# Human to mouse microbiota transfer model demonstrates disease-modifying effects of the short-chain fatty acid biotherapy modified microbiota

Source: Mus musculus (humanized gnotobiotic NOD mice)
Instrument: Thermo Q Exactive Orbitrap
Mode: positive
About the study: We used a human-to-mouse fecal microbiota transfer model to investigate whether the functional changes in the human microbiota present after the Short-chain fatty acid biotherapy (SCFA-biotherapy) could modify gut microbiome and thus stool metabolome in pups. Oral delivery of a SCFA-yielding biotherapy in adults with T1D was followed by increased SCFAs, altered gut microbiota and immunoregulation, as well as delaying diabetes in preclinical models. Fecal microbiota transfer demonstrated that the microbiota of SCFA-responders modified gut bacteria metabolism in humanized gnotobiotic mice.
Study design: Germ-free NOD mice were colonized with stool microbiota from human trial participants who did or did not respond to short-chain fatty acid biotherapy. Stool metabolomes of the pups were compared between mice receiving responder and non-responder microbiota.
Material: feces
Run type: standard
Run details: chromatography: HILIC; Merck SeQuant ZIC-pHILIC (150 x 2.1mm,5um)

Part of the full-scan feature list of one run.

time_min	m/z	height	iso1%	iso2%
0.36	340.191	1.7e5	-	-
0.36	227.139	9.3e4	-	-
0.49	340.294	1.1e5	-	-
0.69	340.294	1.0e5	-	-
0.72	103.087	2.4e5	-	-
0.88	112.087	5.7e5	-	-
0.88	98.071	5.5e5	-	-
0.88	113.071	5.0e5	-	-
0.88	122.072	5.0e5	-	-
0.88	110.071	4.9e5	-	-
0.88	126.066	4.4e5	-	-
0.88	124.087	3.8e5	-	-
0.88	151.097	3.7e5	-	-
0.88	152.082	3.7e5	-	-
0.88	101.071	3.5e5	-	-
0.88	128.082	3.5e5	-	-
0.88	138.067	3.3e5	-	-
0.88	154.098	3.3e5	-	-
0.88	127.087	2.7e5	-	-
0.88	117.066	2.7e5	-	-
0.88	125.071	2.5e5	-	-
0.88	166.098	2.1e5	-	-
0.88	125.082	2.0e5	-	-
0.88	209.103	1.8e5	-	-
0.88	143.082	1.6e5	-	-
0.88	99.055	1.5e5	-	-
0.88	202.109	1.4e5	-	-
0.88	97.076	1.4e5	-	-
0.88	232.119	1.4e5	-	-
0.88	129.066	1.4e5	-	-
0.88	95.061	1.3e5	-	-
0.88	131.082	1.3e5	-	-
0.88	100.039	1.2e5	-	-
0.88	141.066	1.2e5	-	-
0.88	168.114	1.1e5	-	-
0.88	139.087	1.0e5	-	-
0.90	340.192	1.5e5	-	-
0.90	340.340	1.0e5	-	-
0.90	340.316	9.4e4	-	-
0.96	340.294	1.0e5	-	-
1.18	103.087	2.0e5	-	-
1.19	340.316	9.4e4	-	-
1.24	122.072	1.8e5	-	-
1.24	128.082	1.6e5	-	-
1.24	110.071	1.5e5	-	-
1.24	137.082	1.3e5	-	-
1.47	340.192	1.1e5	-	-
1.47	340.316	9.2e4	-	-
1.55	88.076	2.5e5	-	-
1.60	103.087	2.0e5	-	-
1.60	128.082	1.4e5	-	-
1.60	122.072	1.2e5	-	-
1.70	340.328	1.2e5	-	-
1.91	340.180	9.4e4	-	-
1.92	227.152	9.4e4	-	-
2.07	103.087	3.9e5	-	-
2.10	340.191	1.2e5	-	-
2.18	340.328	1.0e5	-	-
2.30	240.143	1.1e5	-	-
2.31	98.071	6.2e5	-	-
2.31	101.071	3.5e5	-	-
2.31	140.082	2.7e5	-	-
2.31	114.066	2.0e5	-	-
2.31	110.071	1.9e5	-	-
2.31	100.039	1.9e5	-	-
2.31	117.066	1.5e5	-	-
2.31	128.082	1.3e5	-	-
2.31	126.067	1.2e5	-	-
2.31	137.082	1.2e5	-	-
2.31	124.087	1.2e5	-	-
2.31	97.076	1.1e5	-	-
2.31	143.082	1.0e5	-	-
2.31	166.098	9.9e4	-	-
2.31	340.316	9.5e4	-	-
2.31	125.082	9.5e4	-	-
2.56	340.192	1.2e5	-	-
2.67	103.087	2.6e5	-	-
2.73	340.316	1.2e5	-	-
2.73	340.294	9.4e4	-	-
2.75	340.329	1.2e5	-	-
2.82	88.076	2.7e5	-	-
2.83	121.056	1.0e5	-	-
2.95	121.054	1.4e5	-	-
3.01	340.340	9.3e4	-	-
3.03	340.329	1.3e5	-	-
3.03	130.967	1.2e5	-	-
3.03	340.204	1.1e5	-	-
3.12	121.056	1.4e5	-	-
3.12	850.252	1.4e5	-	-
3.12	611.186	1.3e5	-	-
3.12	290.189	9.0e4	-	-
3.14	702.214	1.9e5	62	-
3.14	776.232	1.5e5	69	62
3.14	924.271	9.9e4	-	-
3.16	540.163	1.8e5	-	-
3.17	429.090	3.3e5	-	-
3.19	466.144	4.8e5	35	-
3.19	612.184	1.3e5	-	-
3.19	128.082	9.3e4	-	-
3.20	628.196	3.9e5	56	45
3.20	103.087	2.4e5	-	-
3.20	663.455	2.2e5	-	-
3.20	147.066	1.3e5	-	-
3.20	851.251	9.5e4	-	-
3.20	852.251	9.1e4	-	-
3.22	419.316	3.4e5	22	-
3.22	610.186	2.7e5	-	-
3.22	121.073	1.7e5	-	-
3.22	430.090	1.5e5	-	-
3.22	193.134	1.3e5	-	-
3.22	612.181	1.1e5	-	-
3.22	704.213	9.5e4	-	-
3.23	447.348	3.7e5	37	-
3.23	390.338	1.6e5	-	-
3.23	425.216	1.2e5	-	-
3.23	416.268	1.1e5	-	-
3.25	458.400	1.4e5	-	-
3.25	547.521	1.4e5	-	-
3.25	574.286	1.3e5	-	-
3.25	504.323	1.1e5	-	-
3.25	340.784	1.1e5	-	-
3.25	283.049	9.4e4	-	-
3.27	350.344	3.7e5	-	-
3.27	121.078	2.4e5	-	-
3.27	121.055	2.3e5	-	-
3.27	494.173	1.9e5	-	-
3.27	460.294	1.5e5	-	-
3.27	388.343	1.4e5	-	-
3.27	186.124	1.2e5	-	-
3.28	357.215	2.3e5	-	-
3.28	506.155	1.9e5	-	-
3.28	371.316	1.3e5	-	-
3.28	341.015	1.2e5	-	-
3.28	311.127	1.1e5	-	-
3.28	664.460	9.9e4	-	-
3.30	167.056	4.6e5	-	-
3.30	355.070	4.1e5	35	-
3.30	229.200	1.9e5	-	-
3.30	445.153	9.0e4	-	-
3.31	373.100	4.6e5	-	-
3.31	356.372	3.5e5	-	-
3.31	250.087	2.8e5	-	-
3.31	387.133	2.1e5	-	-
3.31	403.128	1.7e5	-	-
3.31	323.331	1.4e5	-	-
3.31	362.335	1.2e5	-	-
3.31	362.212	1.2e5	-	-
3.31	386.327	1.1e5	-	-
3.31	445.089	1.0e5	-	-
3.33	403.233	6.8e5	32	-
3.33	392.110	4.0e5	-	-
3.33	429.374	2.8e5	-	-
3.33	404.160	2.7e5	-	-
3.33	393.109	1.9e5	-	-
3.33	634.454	1.7e5	-	-
3.33	413.267	1.4e5	-	-
3.33	142.117	1.3e5	-	-
3.33	173.133	1.3e5	-	-
3.33	468.392	1.1e5	-	-
3.33	325.311	9.8e4	-	-
3.34	420.155	1.7e5	-	-
3.34	328.321	1.5e5	-	-
3.34	678.479	1.1e5	-	-
3.34	464.884	9.8e4	-	-
3.34	114.074	9.3e4	-	-
3.34	128.107	9.2e4	-	-
3.36	360.325	4.5e5	-	-
3.36	309.316	2.5e5	-	-
3.36	311.296	1.5e5	-	-
3.36	232.076	1.3e5	-	-
3.36	209.178	1.1e5	-	-
3.36	309.300	1.0e5	-	-
3.38	281.051	6.5e5	-	-
3.38	675.677	3.0e5	53	-
3.38	484.255	2.3e5	-	-
3.38	482.406	2.1e5	-	-
3.38	333.301	2.0e5	-	-
3.38	308.230	1.2e5	-	-
3.38	332.325	1.1e5	-	-
3.38	300.701	1.1e5	-	-
3.39	149.045	4.7e5	-	-
3.39	190.072	4.6e5	-	-
3.39	299.259	4.2e5	-	-
3.39	312.326	2.2e5	-	-
3.39	394.244	1.6e5	-	-
3.39	374.100	1.6e5	-	-
3.39	377.193	1.3e5	-	-
3.41	361.331	5.4e5	-	-
3.41	347.316	5.0e5	-	-
3.41	526.323	4.7e5	-	-
3.41	322.275	3.7e5	-	-
3.41	334.311	3.1e5	-	-
3.41	394.353	2.2e5	-	-
3.41	546.402	2.2e5	-	-
3.41	408.310	2.1e5	-	-
3.41	468.245	2.1e5	-	-
3.41	346.259	1.8e5	-	-
3.41	399.252	1.3e5	-	-
3.42	380.242	4.0e5	-	-
3.42	300.200	3.9e5	-	-
3.42	348.347	2.8e5	-	-
3.42	300.290	1.5e5	-	-
3.42	256.166	1.3e5	-	-
3.42	287.237	1.2e5	-	-
3.42	380.338	1.2e5	-	-
3.44	352.323	5.2e5	-	-
3.44	331.321	3.3e5	-	-
3.44	85.101	1.6e5	-	-
3.44	337.348	1.5e5	-	-
3.44	474.271	1.4e5	-	-
3.44	456.353	1.3e5	-	-
3.44	326.269	1.0e5	-	-
3.45	304.249	6.4e5	-	-
3.45	283.264	3.2e5	-	-
3.45	249.060	2.9e5	-	-
3.45	336.311	2.6e5	-	-
3.45	502.375	2.2e5	-	-
3.45	305.296	2.0e5	-	-
3.45	350.306	1.7e5	-	-
3.45	526.431	1.7e5	-	-
3.45	324.076	1.5e5	-	-
3.45	320.190	1.5e5	-	-
3.45	173.133	1.3e5	-	-
3.47	271.227	4.5e5	-	-
3.47	207.033	4.0e5	-	-
3.47	287.222	3.2e5	-	-
3.47	323.079	2.9e5	-	-
3.47	527.327	1.8e5	-	-
3.47	338.274	1.8e5	-	-
3.47	309.206	1.4e5	-	-
3.47	420.259	1.1e5	-	-
3.47	319.301	9.6e4	-	-
3.48	350.326	6.2e5	22	-
3.48	475.426	5.8e5	-	-
3.48	354.337	5.1e5	-	-
3.48	313.238	3.7e5	-	-
3.48	353.267	3.0e5	-	-
3.48	121.051	2.9e5	-	-
3.48	293.193	2.9e5	-	-
3.48	281.249	2.8e5	-	-
3.48	458.348	2.6e5	-	-
3.48	227.237	2.2e5	-	-
3.48	340.191	1.8e5	-	-
3.48	498.307	1.7e5	-	-
3.48	326.241	1.7e5	-	-
3.48	278.184	1.3e5	-	-
3.50	205.087	6.1e5	-	-
3.50	281.284	4.6e5	-	-
3.50	337.330	4.4e5	-	-
3.50	316.285	2.6e5	-	-
3.50	370.296	1.7e5	-	-
3.50	334.222	1.7e5	-	-
3.50	291.199	1.4e5	-	-
3.50	314.270	1.4e5	-	-
3.52	299.080	6.6e5	21	-
3.52	307.227	4.9e5	-	-
3.52	269.248	3.0e5	-	-
3.52	121.078	2.9e5	-	-
3.52	311.165	2.8e5	-	-
3.52	271.263	2.2e5	-	-
3.52	414.322	2.0e5	-	-
3.52	351.752	1.7e5	-	-
3.52	301.059	1.4e5	-	-
3.52	334.331	1.4e5	-	-
3.53	284.296	6.5e5	-	-
3.53	437.374	4.9e5	-	-
3.53	225.044	4.8e5	-	-
3.53	376.305	4.4e5	-	-
3.53	367.239	3.3e5	-	-
3.53	438.379	3.1e5	-	-
3.53	365.346	2.8e5	-	-
3.53	208.170	1.8e5	-	-
3.53	282.052	1.8e5	-	-
3.53	295.300	1.8e5	-	-
3.53	257.212	1.6e5	-	-
3.53	91.054	1.2e5	-	-
3.55	253.253	6.6e5	-	-
3.55	119.082	5.1e5	-	-
3.55	330.264	4.8e5	-	-
3.55	294.207	3.9e5	-	-
3.55	297.243	3.6e5	-	-
3.55	267.269	3.4e5	-	-
3.55	352.305	3.3e5	-	-
3.55	172.116	3.0e5	-	-
3.55	301.201	2.4e5	-	-
3.55	265.180	2.2e5	-	-
3.55	382.297	2.0e5	-	-
3.55	324.290	1.6e5	-	-
3.55	473.265	1.5e5	-	-
3.55	564.199	1.5e5	-	-
3.55	300.217	1.5e5	-	-
3.55	349.198	1.3e5	-	-
3.56	318.228	4.3e5	-	-
3.56	295.227	4.1e5	-	-
3.56	394.207	2.8e5	-	-
3.56	263.237	2.8e5	-	-
3.56	165.055	2.6e5	-	-
3.56	264.091	2.6e5	-	-
3.56	476.430	2.1e5	-	-
3.56	535.218	1.8e5	-	-
3.56	530.298	1.7e5	-	-
3.56	453.311	1.5e5	-	-
3.56	295.118	1.4e5	-	-
3.58	441.209	6.3e5	-	-
3.58	281.139	5.8e5	-	-
3.58	135.081	5.6e5	-	-
3.58	457.239	4.2e5	-	-
3.58	261.243	3.8e5	-	-
3.58	203.107	3.7e5	-	-
3.58	239.237	3.4e5	-	-
3.58	262.144	3.2e5	-	-
3.58	308.295	3.2e5	-	-
3.58	350.181	2.9e5	-	-
3.58	121.073	2.9e5	-	-
3.58	335.279	2.5e5	-	-
3.58	337.237	2.4e5	-	-
3.58	343.154	2.3e5	-	-
3.58	285.243	2.0e5	-	-
3.58	363.177	2.0e5	-	-
3.58	293.210	1.8e5	-	-
3.58	480.245	1.5e5	-	-
3.59	278.269	5.2e5	-	-
3.59	255.232	4.0e5	-	-
3.59	555.318	3.6e5	-	-
3.59	322.295	2.4e5	-	-
3.59	354.265	2.3e5	-	-
3.59	537.215	2.1e5	-	-
3.59	319.285	1.8e5	-	-
3.59	353.325	1.7e5	-	-
3.59	289.216	1.6e5	-	-
3.59	250.056	1.4e5	-	-
3.61	196.142	3.7e5	-	-
3.61	305.250	3.1e5	-	-
3.61	111.117	2.4e5	-	-
3.61	351.201	2.4e5	-	-
3.61	381.186	1.6e5	-	-
3.61	304.212	1.6e5	-	-
3.61	393.288	1.5e5	-	-
3.62	291.108	4.8e5	-	-
3.62	225.222	4.6e5	-	-
3.62	330.228	4.3e5	-	-
3.62	327.009	3.9e5	-	-
3.62	366.285	3.6e5	-	-
3.62	241.217	3.2e5	-	-
3.62	553.300	3.0e5	-	-
3.62	314.160	2.9e5	-	-
3.62	360.181	2.5e5	-	-
3.62	288.145	2.4e5	-	-
3.62	255.196	2.3e5	-	-
3.62	273.222	1.9e5	-	-
3.62	285.222	1.9e5	-	-
3.62	303.233	1.4e5	-	-
3.64	459.239	5.3e5	-	-
3.64	277.129	4.8e5	-	-
3.64	227.200	3.9e5	-	-
3.64	241.180	2.8e5	-	-
3.64	321.167	2.2e5	-	-
3.64	319.227	2.1e5	-	-
3.64	323.222	1.9e5	-	-
3.64	468.157	1.4e5	-	-
3.65	435.247	3.0e5	-	-
3.65	291.144	2.7e5	-	-
3.65	276.262	2.4e5	-	-
3.65	261.222	1.8e5	-	-
3.65	241.075	1.8e5	-	-
3.65	197.081	1.7e5	-	-
3.65	283.191	1.6e5	-	-
3.67	281.267	6.8e5	-	-
3.67	256.264	5.8e5	-	-
3.67	258.101	5.4e5	-	-
3.67	191.092	5.2e5	-	-
3.67	320.244	5.0e5	-	-
3.67	329.006	4.2e5	-	-
3.67	273.170	3.4e5	-	-
3.67	266.233	2.9e5	-	-
3.67	437.194	2.6e5	-	-
3.67	267.196	2.6e5	-	-
3.67	369.231	2.5e5	-	-
3.67	213.186	2.5e5	-	-
3.67	287.204	2.2e5	-	-
3.67	278.212	1.7e5	-	-
3.69	242.175	5.5e5	-	-
3.69	185.154	3.6e5	-	-
3.69	460.254	3.1e5	-	-
3.69	284.223	2.9e5	-	-
3.69	269.211	2.7e5	-	-
3.69	242.148	2.7e5	-	-
3.69	294.155	2.5e5	-	-
3.69	274.202	2.3e5	-	-
3.69	321.243	2.0e5	-	-
3.69	266.197	2.0e5	-	-
3.69	335.222	1.9e5	-	-
3.69	431.207	1.7e5	-	-
3.70	208.207	4.7e5	-	-
3.70	190.050	4.1e5	-	-
3.70	226.217	3.8e5	-	-
3.70	205.144	3.1e5	-	-
3.70	293.288	2.7e5	-	-
3.70	285.132	2.4e5	-	-
3.70	386.254	2.3e5	-	-
